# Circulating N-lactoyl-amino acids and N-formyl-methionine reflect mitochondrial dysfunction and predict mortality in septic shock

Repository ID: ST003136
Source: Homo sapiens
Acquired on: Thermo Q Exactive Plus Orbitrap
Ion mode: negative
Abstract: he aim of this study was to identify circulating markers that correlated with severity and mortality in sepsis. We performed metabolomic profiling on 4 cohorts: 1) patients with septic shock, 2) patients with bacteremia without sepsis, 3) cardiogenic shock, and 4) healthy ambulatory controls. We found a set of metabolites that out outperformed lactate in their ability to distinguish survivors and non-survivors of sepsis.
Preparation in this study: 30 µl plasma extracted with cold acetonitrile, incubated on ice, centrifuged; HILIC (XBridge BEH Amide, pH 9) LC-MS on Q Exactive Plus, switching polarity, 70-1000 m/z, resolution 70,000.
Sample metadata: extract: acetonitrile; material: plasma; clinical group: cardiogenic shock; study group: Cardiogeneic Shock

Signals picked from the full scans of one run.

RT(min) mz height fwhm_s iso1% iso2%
6.30 605.005 9.4e4 6 - -
6.30 357.029 7.7e4 5 - -
6.30 180.067 6.3e4 15 - -
6.30 269.063 5.0e4 7 - -
6.32 693.059 3.4e5 6 46 29
6.32 166.984 2.4e5 13 - -
6.32 160.061 2.3e5 7 - -
6.32 173.057 1.5e5 7 - -
6.32 395.056 1.4e5 6 - -
6.32 164.012 1.2e5 8 - -
6.32 515.098 1.0e5 5 - -
6.32 433.011 1.0e5 6 - -
6.32 348.999 9.9e4 17 - -
6.32 457.031 9.4e4 6 - -
6.32 253.032 8.4e4 8 - -
6.32 228.024 7.6e4 5 - -
6.32 172.998 6.8e4 5 - -
6.32 368.986 6.0e4 6 - -
6.32 283.030 5.7e4 8 - -
6.32 775.061 5.6e4 5 - -
6.32 199.007 5.3e4 18 - -
6.32 110.025 4.6e4 21 - -
6.32 126.020 4.4e4 7 - -
6.34 351.009 5.9e5 6 15 19
6.34 132.030 5.8e5 11 4 -
6.34 190.036 5.1e5 5 - -
6.34 671.077 4.7e5 5 49 29
6.34 146.046 2.9e5 7 - -
6.34 166.014 2.5e5 7 - -
6.34 135.027 2.4e5 8 - -
6.34 342.000 2.3e5 5 - -
6.34 247.094 2.3e5 6 - -
6.34 201.026 2.2e5 8 - -
6.34 117.017 2.1e5 11 - -
6.34 122.025 1.7e5 11 - -
6.34 431.023 1.7e5 5 - -
6.34 203.068 1.6e5 7 - -
6.34 391.002 1.5e5 6 - -
6.34 78.265 1.4e5 5 - -
6.34 240.001 1.3e5 5 - -
6.34 175.072 1.2e5 6 - -
6.34 174.041 1.1e5 5 - -
6.34 212.065 9.6e4 5 - -
6.34 268.056 9.1e4 5 - -
6.34 112.040 8.1e4 6 - -
6.34 733.051 7.4e4 6 52 -
6.34 110.010 7.1e4 5 - -
6.34 102.056 7.0e4 13 - -
6.34 160.025 6.8e4 6 - -
6.34 145.014 6.4e4 15 - -
6.34 203.104 5.9e4 5 - -
6.34 148.041 5.1e4 19 - -
6.34 136.040 4.9e4 19 - -
6.34 217.083 4.8e4 5 - -
6.34 189.088 4.7e4 11 - -
6.34 90.028 4.5e4 19 - -
6.34 94.005 4.1e4 17 - -
6.34 110.036 3.9e4 21 - -
6.36 83.025 6.6e5 11 - -
6.36 147.030 6.1e5 10 - -
6.36 115.004 3.2e5 6 - -
6.36 137.036 1.4e5 11 - -
6.36 163.025 7.1e4 13 - -
6.36 227.087 6.5e4 21 - -
6.36 143.024 5.9e4 9 - -
6.36 391.123 5.5e4 9 - -
6.36 106.041 5.2e4 22 - -
6.36 105.047 4.8e4 7 - -
6.36 152.047 4.6e4 15 - -
6.36 88.004 4.3e4 18 - -
6.36 144.067 3.8e4 18 - -
6.38 167.021 6.5e5 15 - -
6.38 128.035 1.2e5 16 - -
6.38 182.989 8.0e4 15 - -
6.38 137.996 5.2e4 21 - -
6.38 165.019 4.9e4 19 - -
6.40 114.933 2.5e5 5 - -
6.40 293.176 9.8e4 15 - -
6.40 134.919 9.1e4 6 - -
6.40 396.115 8.5e4 5 - -
6.40 126.905 8.5e4 15 - -
6.40 216.922 7.8e4 5 - -
6.40 113.937 5.1e4 5 - -
6.42 255.048 2.2e5 7 10 -
6.42 118.041 2.0e5 19 - -
6.42 196.994 9.4e4 9 - -
6.42 92.026 7.3e4 23 - -
6.42 127.924 3.7e4 5 - -
6.44 255.060 2.8e5 8 9 -
6.44 105.038 2.4e5 21 - -
6.44 508.219 1.7e5 9 - -
6.44 229.094 1.4e5 12 - -
6.44 277.042 1.2e5 8 - -
6.44 389.126 1.2e5 11 - -
6.44 215.010 1.1e5 29 - -
6.44 109.041 9.7e4 23 - -
6.44 178.072 8.8e4 9 - -
6.44 302.948 8.0e4 9 - -
6.44 171.041 6.2e4 12 - -
6.44 352.146 6.1e4 12 - -
6.44 532.983 5.7e4 5 - -
6.44 359.045 5.6e4 5 - -
6.44 335.139 5.3e4 8 - -
6.44 516.952 5.1e4 6 - -
6.44 204.913 4.1e4 9 - -
6.44 84.029 3.8e4 16 - -
6.47 172.958 6.2e5 9 - -
6.47 353.150 3.9e5 12 - -
6.47 185.076 3.4e5 10 - -
6.47 416.145 2.6e5 9 - -
6.47 285.990 1.7e5 10 - -
6.47 262.955 1.5e5 16 - -
6.47 220.945 1.2e5 10 - -
6.47 154.947 1.1e5 8 - -
6.47 114.980 1.0e5 21 - -
6.47 450.980 9.8e4 9 - -
6.47 173.958 7.8e4 8 - -
6.47 146.966 6.2e4 6 - -
6.47 384.951 5.8e4 9 - -
6.47 82.954 5.8e4 21 - -
6.47 135.045 5.3e4 22 - -
6.47 286.917 5.1e4 6 - -
6.47 499.219 5.0e4 7 - -
6.47 435.153 4.9e4 6 - -
6.47 368.920 4.7e4 6 - -
6.47 174.955 4.3e4 6 - -
6.47 158.970 4.3e4 18 - -
6.47 508.965 4.0e4 5 - -
6.47 392.938 4.0e4 5 - -
6.47 180.952 3.9e4 15 - -
6.47 415.142 3.7e4 8 - -
6.47 450.923 3.7e4 6 - -
6.47 466.954 3.7e4 7 - -
6.47 310.935 3.6e4 11 - -
6.49 194.906 4.8e5 11 - -
6.49 147.041 4.4e4 9 - -
6.51 116.929 6.7e5 19 - -
6.51 296.038 5.8e5 9 8 9
6.51 344.006 3.0e5 9 - -
6.51 322.941 1.2e5 7 - -
6.51 195.906 6.6e4 14 - -
6.51 306.910 5.9e4 7 - -
6.53 114.933 4.3e5 6 - -
6.53 79.957 3.9e5 5 - -
6.53 274.105 3.8e5 6 10 -
6.53 433.002 7.7e4 6 - -
6.53 312.823 5.6e4 22 - -
6.53 331.839 4.6e4 6 - -
6.53 382.869 3.9e4 6 - -
6.55 178.963 6.5e5 6 - -
6.55 238.892 6.2e5 6 - -
6.55 456.809 5.1e5 4 - -
6.55 73.030 5.0e5 16 - -
6.55 260.873 4.3e5 6 - -
6.55 88.988 3.9e5 7 - -
6.55 218.905 3.4e5 6 - -
6.55 134.916 2.7e5 6 - -
6.55 358.841 2.6e5 6 - -
6.55 478.790 1.9e5 6 - -
6.55 411.020 1.7e5 6 31 -
6.55 380.823 1.6e5 6 - -
6.55 352.833 1.6e5 5 - -
6.55 472.782 1.6e5 5 - -
6.55 314.877 1.3e5 5 - -
6.55 338.855 1.1e5 5 - -
6.55 374.815 1.1e5 6 - -
6.55 120.938 9.9e4 6 - -
6.55 494.764 8.8e4 5 - -
6.55 136.953 7.8e4 6 - -
6.55 180.943 6.8e4 6 - -
6.55 218.914 6.0e4 5 - -
6.55 100.004 5.7e4 22 - -
6.55 95.953 5.4e4 6 - -
6.55 240.887 5.0e4 6 - -
6.57 232.883 3.5e5 6 - -
6.57 230.031 2.6e5 6 - -
6.57 342.877 1.5e5 6 - -
6.57 254.866 1.2e5 6 - -
6.57 358.851 7.7e4 6 - -
6.57 396.797 7.1e4 6 - -
6.57 144.045 3.8e4 18 - -
6.59 176.934 3.2e5 6 - -
6.59 175.937 2.6e5 6 - -
6.59 282.948 2.5e5 7 - -
6.59 264.989 2.2e5 4 - -
6.59 96.929 2.2e5 6 - -
6.59 276.848 1.9e5 6 - -
6.59 254.912 1.5e5 5 - -
6.59 402.805 1.4e5 6 - -
6.59 418.779 1.0e5 6 - -
6.59 142.051 8.0e4 8 - -
6.59 544.736 7.3e4 6 - -
6.59 143.916 6.7e4 14 - -
6.59 364.951 6.5e4 7 - -
6.59 176.942 5.9e4 5 - -
6.59 116.983 5.9e4 7 - -
6.59 484.808 5.2e4 6 - -
6.59 560.710 5.1e4 6 - -
6.59 227.104 4.8e4 18 - -
6.59 116.960 4.1e4 15 - -
